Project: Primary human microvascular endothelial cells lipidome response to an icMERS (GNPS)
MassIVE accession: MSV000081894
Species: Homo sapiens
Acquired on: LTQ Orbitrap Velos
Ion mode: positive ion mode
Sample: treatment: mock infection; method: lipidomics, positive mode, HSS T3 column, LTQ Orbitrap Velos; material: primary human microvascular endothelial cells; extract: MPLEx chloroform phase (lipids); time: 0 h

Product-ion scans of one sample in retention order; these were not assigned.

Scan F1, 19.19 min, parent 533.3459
```text
239.2368[7]
255.2193[23]
379.4517[6]
391.3040[13]
392.3917[90]
403.3041[5]
421.3718[40]
445.3813[6]
457.4201[7]
459.3955[5]
470.5523[5]
471.5314[5]
473.3197[13]
474.2076[8]
475.4812[23]
477.2509[15]
487.4153[10]
497.4308[14]
498.3935[5]
515.4476[100]
516.3948[39]
524.7927[26]
```

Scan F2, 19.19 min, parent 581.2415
```text
147.1167[5]
239.0465[6]
295.1089[3]
337.0230[31]
393.0856[45]
394.0888[2]
469.1169[22]
525.1792[100]
526.1826[7]
581.2413[100]
```

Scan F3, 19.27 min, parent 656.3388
```text
95.9388[6]
103.0384[6]
103.8765[6]
109.0999[8]
133.0855[25]
199.1326[100]
215.1275[24]
227.1638[10]
255.2310[57]
269.2466[74]
283.0209[6]
343.8330[7]
376.2570[13]
377.2612[21]
526.1777[8]
534.8538[8]
600.2492[12]
611.4188[18]
```

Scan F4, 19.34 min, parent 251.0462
```text
95.1262[6]
97.1105[5]
109.1389[6]
111.0858[7]
123.1570[17]
125.0848[7]
139.1495[5]
149.1846[10]
151.1433[5]
153.1034[7]
163.1261[6]
167.2000[19]
177.1920[7]
179.0977[4]
181.2010[6]
191.1251[5]
193.1536[8]
195.1605[5]
207.1809[3]
209.0853[4]
215.2079[4]
233.1789[100]
```

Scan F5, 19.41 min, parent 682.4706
```text
255.2367[14]
637.3393[20]
664.6092[5]
665.5157[100]
673.8889[2]
```

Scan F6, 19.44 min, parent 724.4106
```text
184.1847[17]
227.1695[14]
283.3511[20]
364.2170[12]
459.2006[12]
539.7535[20]
615.3229[12]
637.4127[16]
638.3603[19]
647.4896[11]
661.5479[34]
665.4637[14]
666.5162[23]
671.5308[22]
688.4548[13]
689.5507[28]
690.6567[25]
694.8700[45]
705.7639[23]
706.6253[82]
707.5441[100]
715.7355[35]
```

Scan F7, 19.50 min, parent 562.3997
```text
231.2661[3]
283.2155[19]
352.3212[3]
355.2430[2]
363.2361[2]
433.3588[5]
450.3675[7]
454.2161[2]
475.3045[9]
476.3134[9]
499.3168[3]
503.4777[3]
504.4630[3]
516.4949[2]
526.7104[4]
527.3882[5]
532.1797[9]
543.5598[8]
544.5084[25]
545.3724[15]
551.3122[4]
553.9086[100]
```

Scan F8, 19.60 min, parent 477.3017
```text
364.2102[7]
365.1798[10]
419.4498[6]
420.3656[39]
421.2327[100]
421.8718[3]
459.3935[4]
```

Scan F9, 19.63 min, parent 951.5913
```text
251.0462[8]
252.0491[4]
307.1086[27]
308.1121[22]
309.1146[6]
363.1713[97]
364.1744[100]
365.1771[34]
419.2335[20]
420.2367[27]
421.2402[13]
476.3000[3]
```

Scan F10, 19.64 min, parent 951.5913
```text
251.0842[10]
252.0752[4]
307.0780[11]
308.0938[11]
309.2162[3]
363.1766[55]
364.1683[55]
365.1824[20]
419.1831[44]
420.2258[49]
421.2087[22]
475.3180[65]
476.2902[100]
477.2759[62]
895.5144[2]
```

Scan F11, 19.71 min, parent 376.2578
```text
109.1316[6]
113.1547[10]
123.1516[6]
149.1533[5]
155.1288[4]
157.1303[5]
233.2450[8]
292.2811[5]
293.2294[65]
302.2299[31]
319.3828[6]
320.3335[9]
330.3125[5]
331.2107[6]
341.3365[15]
348.3663[7]
357.2675[16]
358.3213[100]
359.2223[44]
```

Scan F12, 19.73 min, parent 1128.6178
```text
309.7568[38]
502.5056[30]
519.3140[76]
654.5553[38]
794.5992[34]
810.8757[47]
822.7740[44]
839.0179[46]
928.8188[30]
974.8531[57]
982.8224[46]
1031.7062[40]
1038.5856[36]
1042.1765[30]
1043.8088[28]
1051.5306[36]
1062.8687[58]
1068.7001[60]
1093.5245[100]
1110.5436[76]
1111.9225[29]
1113.1692[46]
```

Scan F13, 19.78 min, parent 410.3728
```text
123.0374[4]
297.2775[4]
298.2106[5]
308.3258[4]
310.2657[4]
336.3177[7]
350.2853[7]
352.2792[43]
353.4195[4]
354.2927[5]
363.3466[4]
364.4509[6]
365.3307[12]
366.2730[4]
368.9330[19]
374.3210[13]
375.2204[6]
378.2747[5]
382.3597[4]
391.4039[8]
392.3588[100]
393.2924[27]
```

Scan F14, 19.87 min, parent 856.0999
```text
339.9988[33]
419.3517[3]
436.1357[5]
482.0359[100]
500.0705[23]
837.8786[6]
839.0412[41]
```

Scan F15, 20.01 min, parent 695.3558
```text
283.2843[7]
284.3262[3]
307.3129[6]
308.2788[3]
510.5901[3]
545.9161[2]
583.6421[2]
593.5377[2]
635.5811[2]
637.2924[4]
639.4561[3]
642.8195[3]
659.8289[2]
664.5188[3]
665.3331[7]
676.9122[3]
677.7903[34]
678.5326[47]
686.6422[100]
```

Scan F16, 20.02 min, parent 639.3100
```text
369.1815[10]
393.0854[2]
394.0887[4]
395.0905[3]
433.1533[2]
526.1825[9]
527.1856[21]
582.2446[21]
583.2477[100]
611.3250[11]
639.3124[34]
```

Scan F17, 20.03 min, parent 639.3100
```text
369.2239[2]
527.2748[3]
582.5090[25]
583.3484[100]
611.4119[17]
```

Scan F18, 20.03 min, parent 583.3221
```text
147.1165[3]
148.1198[2]
239.0465[4]
240.0488[3]
255.2316[6]
256.2338[3]
313.1187[4]
337.0229[14]
338.0258[16]
339.0280[17]
393.0854[11]
394.0889[24]
395.0907[27]
470.1200[10]
471.1221[22]
526.1825[23]
527.1848[100]
```

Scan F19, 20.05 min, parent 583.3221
```text
219.1790[4]
341.3280[19]
471.2549[2]
525.3015[3]
526.2618[23]
527.2162[100]
528.1605[2]
564.7330[3]
565.3710[69]
566.3732[4]
```

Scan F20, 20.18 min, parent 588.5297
```text
140.1363[6]
337.3198[3]
364.2498[7]
449.3779[74]
475.4455[3]
476.4195[100]
477.3531[9]
530.4579[2]
553.3799[2]
570.4846[7]
571.4019[34]
588.5248[29]
```

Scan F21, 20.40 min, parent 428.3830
```text
252.8736[4]
271.2894[4]
284.1602[5]
285.1559[17]
302.2583[5]
309.2458[5]
316.2707[5]
318.9402[4]
325.3531[31]
341.0166[26]
344.3385[5]
351.4052[4]
365.3871[32]
370.3486[5]
372.3194[17]
373.2935[4]
383.4135[28]
392.3142[8]
393.3205[20]
409.6609[6]
410.4434[51]
411.3688[100]
```

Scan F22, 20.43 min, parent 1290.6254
```text
672.2714[45]
844.7541[52]
868.5620[57]
878.4613[46]
926.9024[49]
1029.8918[66]
1042.3019[52]
1075.9211[83]
1081.7496[49]
1084.8865[50]
1102.7937[56]
1132.9910[96]
1146.7020[41]
1148.8842[99]
1162.9730[43]
1188.8115[42]
1203.7865[81]
1247.5375[100]
1255.8015[46]
1259.6886[53]
1260.7655[66]
1263.8115[63]
```

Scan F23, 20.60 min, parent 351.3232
```text
83.0345[2]
125.1493[3]
127.0992[10]
182.2022[2]
183.2063[3]
191.2110[13]
193.2223[3]
195.1505[3]
205.2577[5]
233.1713[3]
239.2169[59]
240.2660[3]
251.3042[3]
267.2500[5]
291.3328[3]
293.3561[11]
295.3112[17]
315.3611[18]
323.3507[2]
333.3152[100]
334.2899[14]
335.2910[30]
```

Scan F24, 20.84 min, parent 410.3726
```text
123.1490[4]
281.2234[3]
288.1591[3]
298.2586[5]
324.2520[4]
336.3972[6]
347.1633[4]
350.3366[8]
351.3900[6]
352.3378[68]
353.3576[4]
354.3624[8]
364.4250[8]
365.3082[6]
368.4183[6]
369.2021[9]
374.3535[12]
375.3525[3]
378.4284[3]
391.3989[16]
392.3200[100]
393.3966[27]
```

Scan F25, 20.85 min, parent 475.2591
```text
224.2013[2]
269.0930[3]
289.0620[32]
307.0724[37]
345.1242[97]
363.1351[100]
401.1866[84]
419.1973[90]
```

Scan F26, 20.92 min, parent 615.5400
```text
140.1056[5]
364.2805[3]
460.3964[11]
461.4147[4]
475.4228[20]
476.4435[39]
501.4859[6]
502.4646[70]
503.4363[100]
504.4363[2]
597.5037[3]
598.4059[4]
599.5312[2]
606.8458[4]
```

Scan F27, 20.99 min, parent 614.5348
```text
140.1213[5]
363.2604[3]
460.4153[12]
475.3740[35]
501.7048[14]
502.4027[100]
503.0607[3]
542.4844[2]
599.5135[3]
```

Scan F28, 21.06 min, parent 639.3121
```text
369.2299[6]
433.1949[2]
527.2711[4]
582.5208[28]
583.3068[100]
583.9684[3]
611.3741[66]
621.3987[4]
```

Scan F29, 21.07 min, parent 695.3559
```text
171.2197[3]
184.1414[2]
227.1648[8]
228.2634[3]
283.2735[9]
284.2883[2]
307.2468[6]
308.3388[7]
310.3730[4]
441.3795[3]
570.5869[3]
583.5123[3]
633.7807[3]
635.4416[6]
637.6111[4]
639.4996[6]
660.5425[2]
665.4474[4]
676.7983[4]
677.7821[23]
678.5685[39]
686.7194[100]
```

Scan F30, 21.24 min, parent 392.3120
```text
149.1467[3]
164.1042[4]
192.2314[4]
220.1740[9]
221.1678[13]
222.2674[6]
233.1997[3]
236.2654[4]
238.1417[5]
249.1540[4]
250.1937[31]
261.2047[5]
262.2165[63]
264.1820[3]
276.1819[8]
290.2753[3]
308.2619[4]
336.3663[5]
337.1786[16]
347.4064[8]
374.3155[100]
375.3719[12]
```

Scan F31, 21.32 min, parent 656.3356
```text
103.0397[3]
109.1013[3]
123.1168[3]
133.0860[17]
137.0940[4]
210.0415[3]
254.9691[3]
255.2314[19]
269.2469[100]
278.3135[3]
292.2003[8]
331.2444[4]
357.0516[3]
376.2574[11]
377.2623[14]
541.3677[6]
611.4240[15]
```

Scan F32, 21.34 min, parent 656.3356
```text
255.2910[3]
269.2846[4]
580.5427[3]
611.5170[12]
638.6929[11]
639.4356[100]
647.6963[2]
```

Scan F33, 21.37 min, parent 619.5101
```text
133.0856[2]
140.1431[3]
171.1374[1]
227.1997[1]
241.1400[1]
309.2780[10]
310.2819[1]
353.2648[3]
395.2627[16]
465.3899[7]
480.4019[1]
507.3873[34]
547.4672[1]
604.4907[1]
619.5121[100]
```

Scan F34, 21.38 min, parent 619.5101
```text
309.2428[17]
353.3263[2]
392.3244[2]
395.2428[36]
396.2923[3]
465.3726[8]
480.4331[2]
505.3649[3]
506.5531[8]
507.3954[100]
508.4781[8]
589.0924[8]
601.5092[7]
610.8531[20]
611.5128[8]
```

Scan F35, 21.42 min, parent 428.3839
```text
267.3162[4]
271.2627[4]
298.2310[4]
309.2857[100]
310.2881[5]
316.3096[5]
324.3949[6]
325.3550[27]
340.9989[48]
347.3888[5]
358.8719[9]
365.3225[24]
368.4440[8]
369.3524[11]
370.3643[10]
371.3520[6]
372.2570[29]
382.2595[8]
383.2965[18]
393.3214[21]
410.3588[54]
411.3072[75]
```

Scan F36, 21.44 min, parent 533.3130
```text
309.2850[19]
379.3046[4]
392.3373[14]
420.3058[3]
421.3414[24]
430.4066[3]
473.3179[4]
474.4206[2]
475.4532[6]
477.2255[3]
487.4598[2]
497.4148[17]
503.1512[7]
514.5563[3]
515.4315[29]
516.4429[10]
524.8361[100]
```

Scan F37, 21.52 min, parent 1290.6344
```text
793.3749[35]
826.3928[69]
923.5220[39]
928.5233[37]
932.5391[47]
943.2626[34]
960.7980[77]
990.1509[87]
1006.4713[64]
1090.8428[38]
1132.7784[60]
1155.9390[47]
1177.6298[100]
1203.7838[30]
1224.4956[75]
1227.6803[54]
1254.6212[62]
1255.9470[54]
1260.7092[79]
1271.9860[30]
1272.8694[44]
1273.8756[34]
```

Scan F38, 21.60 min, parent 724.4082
```text
309.3315[17]
364.2930[21]
581.4906[13]
593.6458[12]
615.5876[16]
626.5573[16]
637.4723[18]
638.5269[36]
660.5018[14]
661.4842[52]
665.5853[31]
666.6359[30]
675.3664[34]
679.0009[16]
681.5858[14]
689.6187[38]
690.5436[22]
692.7701[28]
697.5444[13]
706.5653[56]
707.4709[100]
715.8666[28]
```

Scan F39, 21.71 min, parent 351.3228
```text
109.1329[11]
127.1719[10]
135.1378[3]
165.1937[4]
167.1967[3]
179.2236[6]
183.2364[5]
193.2428[3]
197.1703[5]
217.0055[3]
219.2182[4]
223.2184[5]
225.2083[5]
235.1968[4]
239.2567[56]
240.2492[3]
263.2957[6]
267.2575[3]
293.3054[6]
295.2618[10]
333.3269[100]
334.3382[17]
```

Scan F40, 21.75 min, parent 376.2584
```text
83.0882[17]
97.1233[9]
99.0614[11]
109.1395[7]
111.1255[8]
131.0453[74]
149.1724[10]
151.1646[11]
157.1494[9]
253.3060[8]
263.2104[7]
292.1896[10]
293.1443[50]
294.2109[7]
302.2069[31]
319.3644[16]
320.3320[20]
331.3242[9]
341.2976[11]
357.3556[13]
358.2967[100]
359.2199[48]
```

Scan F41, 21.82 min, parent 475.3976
```text
209.1391[4]
321.3162[15]
363.3051[54]
364.3136[4]
401.2346[3]
403.4068[5]
419.2332[100]
419.9444[4]
457.3879[5]
460.3574[12]
```

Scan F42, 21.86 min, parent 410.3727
```text
155.1135[3]
296.2591[3]
308.3764[3]
337.3882[3]
350.3945[17]
352.3677[18]
353.2768[3]
354.3170[7]
355.2272[3]
363.3974[4]
364.3659[8]
365.3700[5]
368.4094[7]
369.1410[12]
374.3347[20]
375.3569[3]
378.2472[7]
382.3089[4]
391.7248[6]
392.3488[100]
393.3835[29]
395.4691[11]
```

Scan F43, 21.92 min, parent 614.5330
```text
140.1441[4]
363.3443[2]
460.4545[12]
475.4432[31]
501.7735[16]
502.4781[100]
503.4483[6]
599.5549[3]
```

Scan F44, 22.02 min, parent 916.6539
```text
309.3126[58]
335.2807[3]
353.2872[7]
441.3331[6]
485.4476[2]
591.4762[3]
637.3856[13]
811.7791[2]
855.7272[3]
856.7238[14]
898.9216[11]
899.7543[100]
```

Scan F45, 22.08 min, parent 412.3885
```text
141.1003[9]
159.0212[8]
227.0511[8]
239.1006[13]
283.2587[9]
310.3323[5]
324.3668[7]
352.3039[26]
354.3092[19]
356.3975[20]
359.2805[7]
364.4199[21]
365.4166[24]
366.3180[15]
367.3423[10]
370.2466[20]
376.3459[47]
377.3390[20]
380.2676[6]
393.4079[8]
394.3790[100]
395.3341[64]
```

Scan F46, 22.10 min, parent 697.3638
```text
283.3231[35]
308.2566[8]
323.2565[52]
339.8826[16]
563.3216[9]
565.4838[8]
585.5302[11]
598.5084[8]
599.4846[8]
610.4308[48]
621.5433[9]
623.3671[8]
637.3553[47]
638.4069[8]
639.4135[30]
651.4679[8]
660.5663[9]
662.5112[12]
665.4306[10]
679.5212[73]
680.4370[100]
688.6514[10]
```

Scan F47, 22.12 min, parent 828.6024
```text
309.3101[57]
335.3019[3]
353.2882[5]
441.4296[4]
767.6240[3]
768.6163[3]
810.9562[11]
811.6727[100]
```

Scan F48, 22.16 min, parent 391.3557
```text
95.1133[6]
109.1174[14]
111.1245[7]
113.1275[7]
119.1141[8]
123.1660[14]
133.0411[9]
137.1235[7]
149.0155[32]
151.1767[13]
167.0202[15]
177.1226[6]
191.1732[14]
195.0992[18]
233.2154[6]
251.1642[7]
279.1047[40]
333.3012[10]
335.2269[10]
355.3593[11]
373.2892[100]
374.1721[10]
```

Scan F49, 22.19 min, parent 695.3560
```text
233.2589[3]
283.2819[6]
307.3407[7]
308.3547[10]
311.3194[8]
387.1840[3]
405.2901[3]
444.9905[4]
475.4628[2]
561.5391[2]
590.5649[2]
621.5745[2]
634.6102[5]
635.6161[38]
636.6534[2]
637.5521[6]
639.3393[15]
659.4426[3]
665.3275[4]
677.5882[27]
678.5342[100]
686.8743[57]
```

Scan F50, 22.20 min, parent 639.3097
```text
337.0229[3]
338.0260[3]
339.0278[2]
369.1820[5]
393.0858[4]
394.0890[7]
395.0912[6]
471.1223[3]
525.1779[2]
526.1828[14]
527.1855[31]
582.2448[22]
583.2479[100]
611.3250[3]
639.3109[17]
```

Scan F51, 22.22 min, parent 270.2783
```text
113.1493[3]
136.1136[3]
137.0471[3]
138.1825[3]
149.1394[8]
150.1967[7]
154.1859[4]
168.0844[4]
188.0667[3]
192.1176[4]
196.1848[5]
200.2288[11]
212.2150[5]
213.1979[4]
215.1704[3]
228.2254[28]
233.1986[5]
234.2300[49]
242.1358[5]
252.2221[100]
253.2433[15]
255.2216[3]
```

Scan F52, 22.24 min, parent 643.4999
```text
378.2947[8]
445.3677[12]
475.3336[7]
490.4416[9]
501.4260[4]
531.3996[100]
532.0967[3]
557.4653[30]
587.4985[6]
613.5476[10]
625.5801[4]
```

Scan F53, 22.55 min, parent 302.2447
```text
135.1238[2]
173.1385[4]
201.1751[100]
218.1992[2]
219.1148[6]
219.9925[2]
266.2645[3]
267.1982[4]
275.3124[5]
284.3438[74]
285.2573[17]
```

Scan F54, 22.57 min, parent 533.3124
```text
225.2017[2]
309.2467[17]
379.3134[3]
391.3028[4]
392.3578[31]
403.3519[2]
419.4511[6]
420.3060[14]
421.2733[23]
445.2752[2]
459.3799[2]
473.3779[4]
474.4481[2]
475.4414[4]
477.4918[3]
487.4474[4]
497.3195[6]
503.4150[6]
515.3877[35]
516.4441[7]
518.4165[2]
524.8199[100]
```

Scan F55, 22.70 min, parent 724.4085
```text
233.2429[23]
309.2228[84]
310.2900[74]
359.0485[18]
364.2542[35]
387.0373[35]
407.3012[21]
503.5456[38]
561.1509[20]
619.5319[26]
638.3892[28]
661.5168[38]
665.5607[23]
666.4743[28]
675.4964[40]
686.5903[21]
688.6154[21]
689.5029[40]
690.5214[45]
706.6621[100]
707.5292[96]
715.7111[74]
```

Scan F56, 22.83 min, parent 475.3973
```text
209.1506[1]
289.0621[1]
307.0725[2]
321.2758[3]
345.1244[5]
363.1349[8]
363.2734[12]
401.1868[7]
403.3535[1]
419.1972[10]
460.3753[3]
475.3986[100]
```

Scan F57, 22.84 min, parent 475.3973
```text
209.1393[3]
321.2682[14]
363.2961[43]
364.2808[6]
401.2667[3]
403.3991[4]
419.2110[100]
457.4009[5]
460.4109[10]
461.4418[2]
```

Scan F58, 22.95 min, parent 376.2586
```text
83.0367[13]
95.0982[12]
99.0675[7]
111.1029[7]
112.9874[36]
123.1447[14]
127.1489[8]
131.0938[100]
137.1204[12]
163.1964[7]
191.2332[7]
275.2281[10]
293.2190[43]
302.0874[31]
316.1106[9]
319.1913[9]
320.1827[20]
331.2930[13]
341.2673[8]
357.2726[29]
358.2691[94]
359.2798[43]
```

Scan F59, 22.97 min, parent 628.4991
```text
95.0851[3]
97.1006[5]
111.1167[3]
117.0906[6]
133.0856[67]
140.1428[3]
177.1117[21]
221.1370[3]
283.2624[8]
284.2661[6]
285.2729[2]
341.3049[4]
342.3080[3]
388.3303[2]
460.4110[25]
473.3828[23]
475.3955[3]
498.3410[6]
515.3714[5]
516.3489[11]
583.5151[100]
610.4652[12]
```

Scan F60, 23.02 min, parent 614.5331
```text
140.0739[4]
363.2119[3]
460.4329[12]
475.3970[27]
501.5109[10]
502.4287[100]
503.3990[3]
596.4917[19]
597.3721[4]
599.5287[3]
```
